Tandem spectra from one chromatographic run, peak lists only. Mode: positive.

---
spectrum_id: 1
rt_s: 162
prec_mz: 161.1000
mz: [146.0766, 145.0696, 131.0539, 128.0659, 121.0683, 115.0588, 105.0738, 103.0572, 91.0575, 77.0421]
I: [485, 726, 1000, 393, 480, 302, 445, 431, 519, 339]

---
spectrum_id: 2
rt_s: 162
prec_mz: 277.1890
mz: [236.1833, 235.1764, 219.1455, 179.1136, 149.9122, 133.9132, 132.9089, 131.0913, 123.0478, 91.0574]
I: [273, 954, 134, 1000, 163, 120, 90, 89, 191, 89]

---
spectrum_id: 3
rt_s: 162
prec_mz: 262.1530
mz: [262.1515, 247.1236, 246.1185, 232.1043, 203.1349, 202.1289, 188.1137, 187.1052, 186.0973, 145.0703]
I: [251, 350, 1000, 135, 139, 51, 50, 129, 136, 44]

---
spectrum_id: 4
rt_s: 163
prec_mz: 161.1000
mz: [146.0759, 145.0698, 131.0535, 128.0650, 121.0686, 117.0718, 105.0739, 103.0585, 91.0576, 77.0427]
I: [664, 700, 1000, 408, 729, 388, 561, 661, 660, 482]

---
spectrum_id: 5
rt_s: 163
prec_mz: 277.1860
mz: [236.1783, 235.1751, 219.1439, 217.1640, 180.1167, 179.1121, 163.0812, 159.0860, 131.0900, 123.0494]
I: [143, 897, 120, 86, 101, 1000, 97, 67, 78, 69]

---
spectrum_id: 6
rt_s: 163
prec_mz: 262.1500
mz: [262.1510, 247.1239, 246.1197, 232.1019, 203.1375, 188.1085, 187.1036, 186.0969, 146.1013]
I: [277, 325, 1000, 133, 133, 52, 158, 110, 42]

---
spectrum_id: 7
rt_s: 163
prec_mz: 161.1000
mz: [146.0767, 145.0690, 131.0530, 127.0576, 121.0688, 115.0583, 105.0737, 103.0574, 91.0585, 77.0429]
I: [473, 529, 1000, 369, 498, 494, 546, 594, 632, 388]

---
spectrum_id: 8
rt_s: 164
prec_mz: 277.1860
mz: [236.1805, 235.1760, 219.1432, 217.1644, 180.1161, 179.1129, 163.0808, 123.0484, 107.0537, 91.0586]
I: [149, 1000, 125, 72, 82, 974, 76, 88, 69, 59]

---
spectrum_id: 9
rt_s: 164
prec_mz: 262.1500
mz: [262.1517, 247.1251, 246.1192, 232.1027, 203.1360, 202.1289, 188.1098, 187.1034, 186.0980]
I: [308, 323, 1000, 144, 173, 60, 49, 155, 127]

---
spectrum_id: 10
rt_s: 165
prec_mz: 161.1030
mz: [146.0765, 145.0699, 131.0543, 127.0577, 121.0689, 115.0583, 105.0735, 103.0586, 91.0575, 77.0419]
I: [438, 735, 1000, 339, 603, 389, 494, 536, 483, 538]

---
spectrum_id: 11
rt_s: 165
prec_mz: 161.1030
mz: [146.0769, 145.0697, 131.0537, 127.0589, 121.0690, 115.0584, 105.0740, 103.0583, 91.0587, 77.0417]
I: [360, 644, 1000, 359, 639, 369, 586, 516, 451, 524]

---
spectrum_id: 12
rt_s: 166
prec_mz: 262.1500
mz: [262.1504, 247.1252, 246.1190, 232.1027, 203.1355, 187.1046, 186.0974]
I: [268, 340, 1000, 137, 143, 125, 119]

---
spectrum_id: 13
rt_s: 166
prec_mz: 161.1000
mz: [146.0773, 145.0703, 131.0537, 127.0589, 121.0694, 117.0736, 115.0590, 105.0734, 103.0584, 91.0582]
I: [741, 637, 1000, 507, 541, 294, 415, 675, 571, 514]

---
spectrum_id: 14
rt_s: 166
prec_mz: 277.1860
mz: [236.1815, 235.1762, 219.1444, 217.1654, 180.1162, 179.1122, 163.0812, 132.9089, 129.0726, 123.0471]
I: [101, 978, 112, 66, 69, 1000, 83, 49, 56, 93]

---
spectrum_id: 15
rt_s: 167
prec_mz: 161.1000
mz: [146.0760, 145.0694, 131.0533, 127.0590, 121.0690, 115.0589, 105.0738, 103.0577, 91.0577, 77.0421]
I: [448, 592, 1000, 361, 415, 418, 663, 545, 455, 471]

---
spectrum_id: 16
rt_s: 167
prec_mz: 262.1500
mz: [262.1498, 247.1250, 246.1192, 232.1041, 203.1358, 202.1289, 188.1093, 187.1041, 186.0971]
I: [265, 391, 1000, 134, 139, 54, 41, 147, 122]

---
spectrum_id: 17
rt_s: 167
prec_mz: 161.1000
mz: [146.0786, 145.0703, 131.0531, 128.0660, 121.0690, 115.0581, 105.0746, 103.0583, 91.0577, 77.0417]
I: [447, 636, 1000, 442, 449, 497, 690, 453, 498, 538]

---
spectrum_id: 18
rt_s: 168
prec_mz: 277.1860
mz: [236.1792, 235.1757, 219.1440, 179.1125, 163.0789, 149.9117, 133.9142, 132.9083, 131.0895, 123.0473]
I: [137, 967, 138, 1000, 138, 167, 148, 127, 108, 149]

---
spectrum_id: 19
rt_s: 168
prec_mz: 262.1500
mz: [262.1497, 247.1250, 246.1193, 232.1042, 206.0871, 203.1383, 187.1047, 186.0964, 146.1024]
I: [260, 298, 1000, 86, 63, 190, 205, 147, 43]

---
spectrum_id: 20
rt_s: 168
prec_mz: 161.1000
mz: [146.0777, 145.0694, 131.0536, 128.0654, 127.0611, 121.0712, 115.0581, 105.0740, 103.0601, 91.0576]
I: [378, 312, 1000, 317, 419, 321, 584, 500, 433, 294]

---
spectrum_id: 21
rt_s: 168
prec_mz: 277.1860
mz: [235.1752, 219.1433, 217.1688, 179.1130, 167.9213, 150.9168, 149.9115, 133.9143, 132.9101, 131.0919]
I: [748, 231, 164, 1000, 264, 478, 400, 630, 302, 216]

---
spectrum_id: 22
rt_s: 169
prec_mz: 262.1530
mz: [262.1533, 247.1234, 246.1191, 232.1012, 202.1239, 187.1051, 186.1000, 173.0893, 146.1007, 145.0623]
I: [191, 413, 1000, 139, 60, 97, 118, 66, 62, 50]

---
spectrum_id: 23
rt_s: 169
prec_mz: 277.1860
mz: [235.1752, 203.1351, 179.1138, 167.9206, 151.9258, 150.9221, 149.9137, 133.9163, 132.9080, 115.0560]
I: [1000, 219, 625, 226, 221, 381, 343, 724, 482, 203]

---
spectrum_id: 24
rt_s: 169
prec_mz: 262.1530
mz: [262.1526, 247.1261, 246.1197, 232.1038, 203.1312, 187.1065, 186.0930, 162.1031, 145.0523, 117.0616]
I: [255, 217, 1000, 89, 121, 101, 193, 66, 66, 68]

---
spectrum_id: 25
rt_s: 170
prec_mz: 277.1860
mz: [235.1784, 198.9330, 179.1134, 167.9191, 151.9327, 150.9194, 149.9096, 133.9155, 132.9114, 123.0023]
I: [209, 240, 243, 249, 164, 344, 414, 1000, 308, 141]

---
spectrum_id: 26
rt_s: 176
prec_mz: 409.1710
mz: [381.0129, 358.8846, 356.8635, 340.8543, 338.8587, 322.1460, 308.3063, 237.0643, 122.0662, 110.0752]
I: [199, 473, 731, 220, 1000, 167, 161, 161, 210, 374]

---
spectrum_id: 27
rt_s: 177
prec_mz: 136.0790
mz: [98.9877, 91.0564, 80.9761]
I: [239, 176, 1000]

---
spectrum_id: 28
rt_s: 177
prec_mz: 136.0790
mz: [105.0745, 101.0393, 98.9914, 91.0579, 90.0546, 80.9773, 62.9648]
I: [42, 70, 218, 180, 41, 1000, 80]

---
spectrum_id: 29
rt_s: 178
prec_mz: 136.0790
mz: [98.9888, 91.0511, 80.9772, 79.0211]
I: [372, 175, 1000, 158]

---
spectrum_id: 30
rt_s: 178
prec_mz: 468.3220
mz: [285.2515, 185.0845, 184.0801, 166.0682, 125.0040, 104.1114, 86.1003]
I: [43, 52, 1000, 116, 376, 591, 436]

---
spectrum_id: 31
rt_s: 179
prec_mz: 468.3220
mz: [184.0787, 166.0677, 125.0033, 105.1141, 104.1112, 86.1001]
I: [1000, 44, 387, 50, 562, 356]

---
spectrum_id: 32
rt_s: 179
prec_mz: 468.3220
mz: [184.0790, 166.0700, 125.0038, 104.1106, 98.9870, 86.0999]
I: [1000, 92, 324, 569, 43, 341]

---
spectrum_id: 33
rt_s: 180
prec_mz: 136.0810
mz: [107.0507, 98.9877, 91.0535, 80.9783, 65.0341, 62.9653]
I: [72, 354, 65, 1000, 102, 124]

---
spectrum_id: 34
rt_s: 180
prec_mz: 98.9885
mz: [97.0097, 87.6698, 83.4756, 80.9768, 62.9673]
I: [55, 162, 57, 1000, 185]

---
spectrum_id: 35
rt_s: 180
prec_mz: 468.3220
mz: [391.2176, 185.0768, 184.0788, 166.0719, 125.0036, 104.1108, 86.1006]
I: [46, 54, 1000, 71, 268, 625, 191]

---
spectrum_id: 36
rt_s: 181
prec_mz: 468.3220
mz: [184.0786, 125.0033, 104.1111, 98.9878, 86.1009]
I: [1000, 334, 515, 53, 343]

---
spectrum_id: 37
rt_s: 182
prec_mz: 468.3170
mz: [185.0808, 184.0790, 166.0688, 125.0044, 104.1107, 98.9896, 86.0994, 84.0793]
I: [62, 1000, 83, 218, 689, 57, 355, 77]

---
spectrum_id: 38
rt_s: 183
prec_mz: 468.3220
mz: [285.2484, 225.9908, 185.0829, 184.0779, 166.0689, 125.0035]
I: [45, 93, 41, 1000, 161, 259]

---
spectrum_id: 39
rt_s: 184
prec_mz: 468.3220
mz: [184.0781, 166.0685, 127.0083, 125.0051, 104.1114, 87.1040, 86.1002, 71.0767]
I: [1000, 56, 41, 403, 758, 74, 334, 56]

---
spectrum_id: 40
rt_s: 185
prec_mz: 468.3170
mz: [286.2527, 285.2424, 184.1020, 184.0800, 137.1193, 125.0036, 104.1107, 98.9920, 86.1000, 71.0767]
I: [62, 54, 86, 1000, 125, 330, 764, 90, 322, 57]

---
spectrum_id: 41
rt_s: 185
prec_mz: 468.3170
mz: [349.1474, 217.9952, 184.0787, 166.0676, 125.0039, 104.1116, 98.9886, 95.0930, 86.0993]
I: [41, 59, 1000, 130, 300, 473, 69, 70, 421]

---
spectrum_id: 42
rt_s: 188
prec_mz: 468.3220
mz: [310.0959, 244.1102, 238.8494, 186.0839, 184.0887, 184.0783, 166.0686, 125.0050, 104.1117, 89.0416]
I: [229, 120, 102, 143, 282, 806, 172, 498, 1000, 163]

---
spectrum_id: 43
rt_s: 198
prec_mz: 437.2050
mz: [437.2010, 397.8479, 306.2546, 303.1334, 206.1075, 162.0995, 157.0620, 137.0895, 130.0711, 120.0906]
I: [1000, 52, 37, 56, 44, 52, 82, 31, 43, 116]

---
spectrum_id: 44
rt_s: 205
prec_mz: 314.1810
mz: [271.0927, 253.0865, 243.0935, 242.0936, 241.0741, 216.0874, 209.8822, 182.9368, 140.0485, 106.0851]
I: [691, 287, 1000, 444, 112, 175, 234, 206, 115, 107]

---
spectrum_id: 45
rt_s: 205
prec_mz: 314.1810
mz: [289.1039, 272.0901, 271.0909, 253.0835, 244.1000, 243.1016, 242.0914, 234.8983, 226.0765, 216.0811]
I: [79, 103, 1000, 115, 139, 277, 708, 145, 75, 245]

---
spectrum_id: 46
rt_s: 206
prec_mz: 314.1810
mz: [278.8849, 272.0924, 271.0977, 253.0791, 243.0998, 242.0912, 235.0735, 216.0899, 209.8880, 140.0571]
I: [167, 327, 980, 205, 1000, 976, 157, 243, 195, 157]

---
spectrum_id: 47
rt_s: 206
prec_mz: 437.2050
mz: [437.2003, 366.3043, 350.2491, 319.9525, 303.1303, 246.1283, 193.1280, 189.1726, 180.1209, 152.0754]
I: [1000, 32, 29, 44, 47, 26, 104, 26, 26, 115]

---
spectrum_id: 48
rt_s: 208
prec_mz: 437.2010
mz: [437.1996, 344.0871, 304.1317, 303.1433, 282.2795, 270.2489, 230.1029, 182.0807, 131.1578, 130.0665]
I: [1000, 51, 87, 67, 80, 156, 55, 103, 69, 149]

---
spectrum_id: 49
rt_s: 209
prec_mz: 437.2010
mz: [437.2013, 366.8825, 323.1994, 303.1174, 294.9815, 272.1348, 272.0878, 231.0884, 224.2312, 185.1339]
I: [1000, 213, 74, 98, 117, 80, 80, 166, 65, 63]

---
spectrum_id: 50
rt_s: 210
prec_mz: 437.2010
mz: [437.2044, 308.1060, 303.1754, 236.9587, 217.0871, 188.0759, 161.1005, 156.0629, 136.0765, 117.0086]
I: [1000, 67, 69, 58, 74, 58, 60, 65, 89, 74]

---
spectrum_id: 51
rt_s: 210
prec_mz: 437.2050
mz: [437.2051, 355.8897, 348.8104, 327.1001, 303.1274, 288.0918, 257.9033, 201.0348, 188.0910, 175.1631]
I: [1000, 35, 34, 43, 116, 34, 114, 44, 42, 48]

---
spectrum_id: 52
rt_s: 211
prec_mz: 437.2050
mz: [437.2046, 379.8347, 359.2380, 304.1299, 303.1229, 271.1399, 267.1056, 249.1557, 127.0688, 120.0508]
I: [1000, 139, 37, 59, 122, 42, 45, 39, 57, 35]

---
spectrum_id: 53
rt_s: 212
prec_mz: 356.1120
mz: [311.1088, 310.1060, 283.1102, 282.1104, 281.1010, 256.1027, 255.0970, 155.0654]
I: [126, 1000, 147, 429, 431, 54, 305, 98]

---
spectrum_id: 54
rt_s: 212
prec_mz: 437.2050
mz: [437.2080, 350.3002, 345.8366, 333.8834, 299.2630, 288.1138, 264.1675, 204.0407, 145.1106, 136.0822]
I: [1000, 59, 59, 74, 132, 62, 74, 159, 74, 62]

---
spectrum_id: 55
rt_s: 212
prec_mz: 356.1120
mz: [311.1095, 310.1054, 283.1173, 283.0962, 282.1099, 281.1017, 256.1010, 255.0987, 254.0886, 155.0653]
I: [180, 1000, 54, 60, 618, 410, 59, 473, 47, 113]

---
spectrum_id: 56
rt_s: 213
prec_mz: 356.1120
mz: [311.1064, 310.1065, 309.0940, 292.0904, 283.1027, 282.1078, 281.1021, 256.0995, 255.0978, 155.0658]
I: [182, 1000, 49, 52, 84, 674, 432, 96, 379, 110]

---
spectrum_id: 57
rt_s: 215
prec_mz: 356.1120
mz: [311.1092, 310.1063, 292.0956, 283.1161, 282.1069, 281.1021, 256.1017, 255.0988, 254.0930, 155.0655]
I: [203, 1000, 97, 95, 763, 443, 97, 552, 75, 80]

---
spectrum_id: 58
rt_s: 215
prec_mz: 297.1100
mz: [297.1093, 270.1159, 269.1154, 268.1060, 267.0978, 242.0997, 241.0947, 167.0755]
I: [336, 248, 910, 1000, 189, 90, 160, 59]

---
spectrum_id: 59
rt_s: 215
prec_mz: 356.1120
mz: [311.1119, 310.1067, 292.0923, 285.0942, 283.1093, 282.1072, 281.1025, 256.1070, 255.0988, 155.0618]
I: [286, 1000, 99, 117, 227, 505, 516, 145, 419, 129]

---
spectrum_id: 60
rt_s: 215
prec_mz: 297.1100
mz: [297.1094, 270.1204, 269.1141, 268.1075, 267.1004, 242.0978, 241.0969, 189.9985]
I: [304, 176, 1000, 908, 83, 76, 252, 51]

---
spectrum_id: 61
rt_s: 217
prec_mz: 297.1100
mz: [297.1111, 270.1201, 269.1137, 268.1079, 267.1013, 267.0784, 241.0970]
I: [439, 132, 1000, 915, 193, 48, 109]

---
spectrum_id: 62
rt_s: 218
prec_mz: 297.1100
mz: [297.1107, 270.1224, 269.1139, 268.1071, 267.0992, 241.0955, 200.9449]
I: [386, 172, 1000, 908, 315, 202, 61]

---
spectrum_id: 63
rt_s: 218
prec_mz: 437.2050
mz: [437.2032, 337.1578, 158.0694, 157.0721, 147.0820, 146.0636, 138.9511, 130.0673, 122.0607, 81.0725]
I: [1000, 61, 232, 54, 50, 674, 50, 165, 56, 63]

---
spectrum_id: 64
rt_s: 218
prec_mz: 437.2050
mz: [437.2011, 345.8256, 338.8167, 255.0942, 222.1195, 221.0165, 211.8933, 158.0645, 147.0647, 146.0640]
I: [1000, 59, 46, 44, 36, 36, 34, 183, 69, 163]

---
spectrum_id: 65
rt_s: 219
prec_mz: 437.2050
mz: [437.2022, 374.1285, 303.1264, 267.8577, 147.0735, 146.0683, 142.0531, 133.1078, 108.0144, 81.0791]
I: [1000, 25, 184, 29, 45, 122, 27, 28, 24, 24]

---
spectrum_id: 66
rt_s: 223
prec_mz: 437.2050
mz: [437.2036, 331.7094, 308.2961, 307.1398, 264.1385, 243.1048, 210.1844, 146.0650, 134.1015, 118.0716]
I: [1000, 52, 51, 69, 82, 46, 127, 172, 51, 40]

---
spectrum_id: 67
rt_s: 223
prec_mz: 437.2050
mz: [437.2044, 396.8453, 394.9533, 314.8471, 303.1199, 150.0585, 146.0631, 130.0709, 119.0927, 100.0755]
I: [1000, 58, 89, 96, 82, 60, 58, 65, 70, 67]

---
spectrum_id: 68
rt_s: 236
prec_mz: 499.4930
mz: [372.1314, 243.2743, 243.2585, 242.2563, 242.2341, 230.2510, 212.2431, 119.0872, 89.0839, 88.0788]
I: [54, 44, 98, 679, 92, 60, 130, 60, 46, 1000]

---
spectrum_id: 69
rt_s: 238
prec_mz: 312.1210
mz: [185.0766, 168.0681, 167.0655, 141.0565, 140.0544]
I: [107, 104, 1000, 41, 383]

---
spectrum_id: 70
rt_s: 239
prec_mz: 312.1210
mz: [185.0753, 168.0683, 167.0658, 141.0587, 140.0542]
I: [191, 79, 1000, 64, 606]

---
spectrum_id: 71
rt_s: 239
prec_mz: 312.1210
mz: [185.0767, 168.0696, 167.0651, 140.0542]
I: [121, 90, 1000, 403]

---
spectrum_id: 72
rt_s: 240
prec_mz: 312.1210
mz: [185.0738, 168.0699, 167.0649, 141.0571, 140.0537]
I: [163, 73, 1000, 80, 517]

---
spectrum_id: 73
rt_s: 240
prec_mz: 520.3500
mz: [184.0785, 166.0692, 125.0055, 104.1098, 86.1000, 71.0795]
I: [1000, 43, 278, 305, 365, 69]

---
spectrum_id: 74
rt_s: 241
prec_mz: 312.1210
mz: [211.8838, 210.8826, 185.0766, 168.0710, 167.0659, 140.0537]
I: [55, 45, 202, 99, 1000, 352]

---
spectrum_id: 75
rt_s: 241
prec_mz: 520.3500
mz: [263.2399, 185.0777, 184.0798, 166.0669, 125.0201, 125.0046, 104.1112, 98.9914, 86.0996]
I: [43, 52, 1000, 47, 72, 174, 489, 77, 428]

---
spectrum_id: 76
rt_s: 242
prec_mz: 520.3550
mz: [332.0745, 186.0844, 184.0800, 166.0720, 125.0044, 105.1137, 104.1111, 98.9885, 95.0842, 86.1005]
I: [46, 63, 1000, 62, 385, 46, 553, 61, 116, 361]

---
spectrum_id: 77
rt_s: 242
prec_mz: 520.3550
mz: [185.0796, 184.0811, 126.0057, 125.0050, 105.1155, 104.1123, 86.0986]
I: [66, 1000, 50, 245, 45, 495, 275]

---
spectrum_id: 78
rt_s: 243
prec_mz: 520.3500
mz: [185.0865, 184.0779, 125.0059, 104.1103, 98.9879, 86.1010]
I: [181, 1000, 229, 569, 43, 306]

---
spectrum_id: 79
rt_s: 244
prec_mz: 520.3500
mz: [236.0916, 185.0819, 184.1013, 184.0784, 166.0691, 125.0061, 104.1108, 96.0784, 93.0730, 86.1011]
I: [62, 133, 102, 1000, 263, 345, 808, 61, 74, 509]

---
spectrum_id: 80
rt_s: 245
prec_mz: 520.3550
mz: [185.0740, 184.0782, 166.0653, 125.0053, 104.1099, 86.1010]
I: [59, 1000, 62, 206, 393, 368]

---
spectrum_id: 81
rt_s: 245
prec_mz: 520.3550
mz: [186.0852, 184.0783, 181.0250, 164.9331, 125.0063, 104.1109, 98.9877, 86.0997, 60.0863]
I: [41, 1000, 71, 51, 186, 436, 162, 128, 69]

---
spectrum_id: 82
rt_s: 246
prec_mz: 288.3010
mz: [288.3011, 213.0534, 186.0411, 140.0525, 131.0718, 130.0677, 120.0878, 106.0893, 91.0610, 88.0802]
I: [119, 1000, 121, 305, 314, 498, 130, 263, 288, 330]

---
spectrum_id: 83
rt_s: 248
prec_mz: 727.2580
mz: [727.2664, 709.2475, 686.2527, 685.2498, 668.2435, 667.2366, 643.2339, 638.1978, 614.2014, 551.1762]
I: [248, 208, 382, 1000, 295, 596, 529, 259, 270, 201]

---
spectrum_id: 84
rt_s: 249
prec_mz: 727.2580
mz: [727.2604, 709.2545, 686.2535, 685.2499, 668.2455, 667.2416, 643.2476, 638.2053, 551.1767, 105.0369]
I: [285, 223, 505, 1000, 233, 716, 610, 318, 388, 492]

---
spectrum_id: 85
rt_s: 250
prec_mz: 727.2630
mz: [727.2615, 709.2490, 686.2559, 685.2509, 668.2469, 667.2400, 656.2191, 643.2352, 642.2304, 509.1629]
I: [321, 213, 292, 1000, 202, 570, 218, 517, 249, 266]

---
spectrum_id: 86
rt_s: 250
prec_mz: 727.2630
mz: [709.2485, 685.2571, 669.2440, 667.2416, 656.2189, 643.2363, 642.2356, 614.2000, 580.2197, 105.0379]
I: [245, 1000, 206, 437, 294, 330, 262, 308, 277, 279]

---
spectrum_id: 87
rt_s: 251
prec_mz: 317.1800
mz: [262.1450, 215.8817, 213.8840, 202.1079, 122.0827, 121.0897, 120.0831, 105.0405, 104.0523, 91.0570]
I: [57, 50, 73, 63, 111, 66, 1000, 57, 47, 117]

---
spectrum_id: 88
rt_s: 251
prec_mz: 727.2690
mz: [709.2588, 685.2571, 667.2384, 642.2330, 638.2120, 586.2181, 572.1843, 538.2051, 509.1651, 491.1251]
I: [292, 1000, 610, 284, 197, 229, 260, 382, 360, 201]

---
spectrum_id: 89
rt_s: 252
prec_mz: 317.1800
mz: [239.1744, 219.1255, 210.8837, 190.0974, 146.0649, 120.0830, 107.0942, 103.0549, 93.0742, 91.0596]
I: [56, 58, 104, 96, 100, 1000, 54, 96, 66, 197]

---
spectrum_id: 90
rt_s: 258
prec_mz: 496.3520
mz: [184.0785, 125.0032, 98.9865, 86.0996]
I: [1000, 281, 59, 203]

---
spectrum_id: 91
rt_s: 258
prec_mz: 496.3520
mz: [184.0796, 125.0038, 86.1002]
I: [1000, 166, 255]

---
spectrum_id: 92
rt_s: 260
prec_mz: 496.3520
mz: [185.0776, 184.0793, 125.0054, 86.1003]
I: [62, 1000, 281, 208]

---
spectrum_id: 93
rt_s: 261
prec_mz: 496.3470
mz: [184.0788, 125.0050, 86.0994]
I: [1000, 277, 144]

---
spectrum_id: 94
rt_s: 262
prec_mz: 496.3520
mz: [184.0785, 166.0657, 125.0042, 104.1086, 86.1001]
I: [1000, 57, 234, 41, 214]

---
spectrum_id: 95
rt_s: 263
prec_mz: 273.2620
mz: [256.2658, 255.2511, 231.2576, 230.2543, 212.2431, 130.9062, 109.9684, 107.0909, 87.0611, 85.1057]
I: [54, 198, 182, 1000, 287, 79, 59, 88, 72, 66]

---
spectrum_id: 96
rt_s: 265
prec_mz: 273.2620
mz: [255.2571, 231.2531, 230.2541, 220.1290, 212.2442, 147.9111, 132.9043, 117.0740, 85.1019, 71.0896]
I: [62, 85, 1000, 48, 216, 117, 55, 62, 60, 86]

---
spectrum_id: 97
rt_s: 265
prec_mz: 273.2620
mz: [255.2495, 230.2525, 213.2477, 212.2405, 193.9205, 153.9872, 149.9268, 85.0978, 71.0894, 62.0620]
I: [194, 1000, 136, 282, 102, 100, 58, 92, 141, 234]

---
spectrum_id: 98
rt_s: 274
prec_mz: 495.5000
mz: [495.4973, 284.2634, 268.2734, 267.2561, 266.2527, 228.2309, 212.2440, 184.0773, 125.0061, 124.0791]
I: [1000, 26, 25, 9, 50, 11, 33, 132, 42, 9]

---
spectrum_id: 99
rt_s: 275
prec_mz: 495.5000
mz: [495.4987, 266.2558, 212.2407, 184.0795, 166.0694, 140.1089, 125.0051, 104.1103, 86.1002]
I: [1000, 59, 26, 507, 32, 39, 83, 275, 117]

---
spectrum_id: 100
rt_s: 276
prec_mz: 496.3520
mz: [184.0794, 166.0671, 125.0043, 104.1117, 98.9891, 86.1004]
I: [1000, 44, 250, 516, 44, 258]
